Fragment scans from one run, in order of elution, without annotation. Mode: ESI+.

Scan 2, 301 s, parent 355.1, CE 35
267.1 100
284.8 13
336.8 27
339.1 4
354.9 3

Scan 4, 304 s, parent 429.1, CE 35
341.0 100
358.5 17
374.9 10
382.8 4
385.2 4
392.9 13
401.0 3
408.9 5
410.8 68
411.8 5
428.8 10

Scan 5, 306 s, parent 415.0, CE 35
301.0 3
327.0 100
344.5 9
368.9 4
371.2 6
379.0 4
395.1 4
396.9 82
397.9 7
414.7 10

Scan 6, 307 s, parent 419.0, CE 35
324.9 6
329.1 6
330.0 5
374.9 4
383.0 5
399.0 8
400.2 12
400.9 100
403.0 21
418.8 5

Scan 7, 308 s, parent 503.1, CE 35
221.0 5
281.1 50
298.4 5
388.9 4
407.0 4
409.0 5
410.0 3
415.1 13
417.6 3
431.3 4
440.0 7
441.0 4
444.9 3
456.6 7
458.9 15
459.9 4
464.9 9
465.8 4
466.8 17
467.7 3
481.4 4
482.6 8
484.2 39
484.9 100
485.9 10
488.2 3
502.8 13

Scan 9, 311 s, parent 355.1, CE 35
267.0 100
284.9 13
336.8 23
339.1 4
354.8 3

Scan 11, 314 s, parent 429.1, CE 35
334.9 4
341.0 100
358.6 9
375.0 14
392.9 9
409.0 4
410.8 63
411.8 11
428.7 9

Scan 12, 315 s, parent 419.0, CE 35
324.9 3
373.1 3
382.9 6
398.8 4
400.9 100
401.8 3
402.9 14
418.8 9

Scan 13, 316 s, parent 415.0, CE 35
320.9 3
326.9 100
344.6 13
356.9 6
368.9 3
371.0 6
374.0 3
377.0 3
378.9 6
386.9 5
394.8 4
396.8 76
398.0 4
399.2 7
414.9 10

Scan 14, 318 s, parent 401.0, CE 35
306.9 7
356.9 3
362.9 4
364.8 9
372.8 3
381.0 7
382.3 29
383.0 65
384.1 16
385.0 100
386.0 18
387.1 3
400.9 6

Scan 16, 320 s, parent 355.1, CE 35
267.0 100
285.1 12
336.8 28
339.2 5
354.8 5

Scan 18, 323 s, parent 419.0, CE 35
324.9 4
329.0 4
330.0 4
382.8 7
400.9 100
402.0 4
403.0 13
418.8 8

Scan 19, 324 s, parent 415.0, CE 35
320.9 3
327.0 100
344.7 14
370.8 8
379.0 10
386.9 4
394.9 5
396.3 7
396.9 66
397.9 7
399.0 9
414.9 12

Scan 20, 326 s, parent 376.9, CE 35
280.9 20
283.0 6
298.9 6
318.8 3
333.1 5
336.0 6
340.9 8
356.8 5
358.0 10
358.8 100
360.0 5
376.9 8

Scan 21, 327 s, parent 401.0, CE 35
306.9 6
354.8 3
356.2 4
359.0 4
363.1 4
365.0 6
380.8 6
382.8 100
384.1 15
385.0 97
386.0 28
400.7 11

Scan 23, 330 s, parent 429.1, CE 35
341.1 100
358.7 8
374.9 11
382.9 4
384.8 5
392.8 8
400.9 5
410.8 78
411.8 9

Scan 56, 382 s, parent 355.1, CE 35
267.0 100
284.8 14
336.9 19
339.1 3

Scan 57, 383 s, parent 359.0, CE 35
269.0 6
270.0 8
271.1 4
327.1 4
331.0 3
340.4 11
341.0 100
342.1 6
358.8 7

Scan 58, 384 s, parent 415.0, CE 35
326.9 100
344.7 7
371.0 5
378.9 5
395.0 4
396.8 61
397.8 9
399.0 5

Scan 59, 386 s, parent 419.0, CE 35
330.2 4
382.8 7
399.0 6
400.9 100
401.9 7
403.0 22
418.8 10

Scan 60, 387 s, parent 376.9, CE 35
280.9 24
299.0 4
332.9 4
357.0 6
358.1 14
358.9 100
376.8 8

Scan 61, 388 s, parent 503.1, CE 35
221.0 6
265.1 6
281.1 68
341.0 6
352.4 4
388.9 6
407.1 4
410.0 4
414.9 26
431.0 4
456.7 8
457.9 3
458.7 9
460.0 6
461.9 3
466.9 25
467.8 5
483.0 7
484.3 35
484.9 100
485.9 26
502.8 12

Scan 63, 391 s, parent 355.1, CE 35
267.0 100
285.0 10
336.8 23
339.0 4

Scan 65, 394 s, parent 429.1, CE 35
341.0 100
358.4 10
374.8 11
392.8 10
408.9 4
410.9 68
411.8 5
428.8 7

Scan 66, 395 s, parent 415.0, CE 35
327.0 100
344.9 9
370.9 5
378.9 4
394.9 4
396.2 10
396.9 50
397.9 8
399.0 4
414.8 8

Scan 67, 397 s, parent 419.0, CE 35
325.0 3
330.1 4
374.7 6
382.9 10
400.9 100
401.9 5
403.1 14
419.0 6

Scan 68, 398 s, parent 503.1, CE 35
221.1 4
281.1 52
341.0 9
367.0 6
385.4 4
407.0 4
415.0 14
416.6 4
417.7 3
436.7 4
449.1 5
456.8 12
459.0 6
464.8 3
466.9 17
468.0 4
482.7 9
484.8 100
485.8 24
503.3 4

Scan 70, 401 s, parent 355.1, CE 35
267.0 100
284.8 14
336.9 19
339.0 4

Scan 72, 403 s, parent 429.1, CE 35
341.0 100
358.3 5
359.0 6
393.1 6
410.8 32
411.9 4

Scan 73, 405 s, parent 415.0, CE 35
327.1 100
344.1 6
344.8 8
373.8 3
379.0 4
396.7 31
397.8 6
399.0 3

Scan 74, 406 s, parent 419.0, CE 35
330.0 6
400.9 100
403.0 17
418.9 4

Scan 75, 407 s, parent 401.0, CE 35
382.8 30
383.9 5
385.0 100
386.0 22
400.8 4

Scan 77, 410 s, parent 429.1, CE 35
341.1 100
357.7 5
358.8 6
410.9 16

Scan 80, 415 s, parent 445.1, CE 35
220.8 6
222.1 3
271.0 9
309.8 4
329.3 4
331.0 7
339.1 9
341.1 20
348.8 5
358.6 5
372.5 3
373.3 3
384.1 4
389.2 4
393.9 6
400.2 8
401.0 11
407.2 4
409.1 5
410.0 5
422.0 5
426.9 68
428.0 5
428.9 100
429.6 11

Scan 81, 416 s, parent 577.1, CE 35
205.2 10
221.2 47
267.0 20
279.3 23
281.1 29
355.0 56
401.3 12
415.1 32
418.2 10
437.9 14
458.5 14
464.0 12
486.6 17
495.2 35
499.1 8
518.0 6
522.3 9
541.2 50
546.2 34
558.8 100
559.6 26

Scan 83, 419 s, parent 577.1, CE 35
221.0 85
266.9 13
281.0 79
318.5 11
355.2 40
370.9 15
415.4 39
446.3 38
461.0 23
497.1 13
499.3 14
517.5 11
522.0 9
533.3 58
538.9 31
541.0 23
549.2 60
559.2 100
560.5 27

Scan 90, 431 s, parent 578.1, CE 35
221.7 25
223.0 12
267.3 8
281.0 25
313.3 14
355.1 41
356.2 27
380.1 8
407.4 47
415.2 10
416.7 27
429.0 15
442.9 15
445.7 15
450.3 21
460.2 18
477.6 15
484.3 7
487.1 11
493.4 13
510.8 29
518.1 25
526.0 10
527.9 10
534.0 50
541.9 93
543.3 37
544.2 18
547.0 9
559.3 71
560.6 100
561.6 11
577.8 10

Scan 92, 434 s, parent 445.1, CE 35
199.1 13
219.2 5
293.0 8
306.6 11
310.9 5
312.2 5
316.9 8
320.0 6
335.0 14
340.8 23
341.5 6
347.3 6
349.8 9
355.0 5
359.9 15
365.0 5
370.1 18
377.0 7
378.5 18
380.3 10
382.5 7
397.3 7
399.0 6
400.3 6
401.0 5
403.8 8
406.9 9
409.0 16
412.3 4
415.9 8
417.1 10
425.0 14
426.4 9
427.0 100
428.6 52
429.2 79

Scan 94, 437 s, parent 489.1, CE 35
265.2 3
385.0 9
390.7 5
400.3 6
401.1 100
404.0 7
431.1 5
444.8 4
451.1 4
452.9 13
457.0 6
459.1 4
471.0 37
471.9 5

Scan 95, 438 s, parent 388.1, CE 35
185.1 7
202.5 3
203.2 20
204.2 6
208.1 73
209.4 6
224.0 8
226.1 60
261.1 6
268.1 8
269.2 5
286.3 4
289.4 3
294.2 3
295.4 3
303.1 15
306.2 4
312.8 6
324.9 19
326.0 10
328.0 7
329.1 3
330.1 6
331.1 7
336.9 6
344.1 10
345.0 8
349.4 4
352.0 4
359.0 9
360.1 3
361.0 4
369.9 100
370.9 27
387.9 20

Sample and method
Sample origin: Homo sapiens
MS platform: Thermo LTQ XL
Fraction: gel slice 13
Treatment: exercise on treadmill
Material: sweat
Method: gel loaded with 175ug_Peptide
Sample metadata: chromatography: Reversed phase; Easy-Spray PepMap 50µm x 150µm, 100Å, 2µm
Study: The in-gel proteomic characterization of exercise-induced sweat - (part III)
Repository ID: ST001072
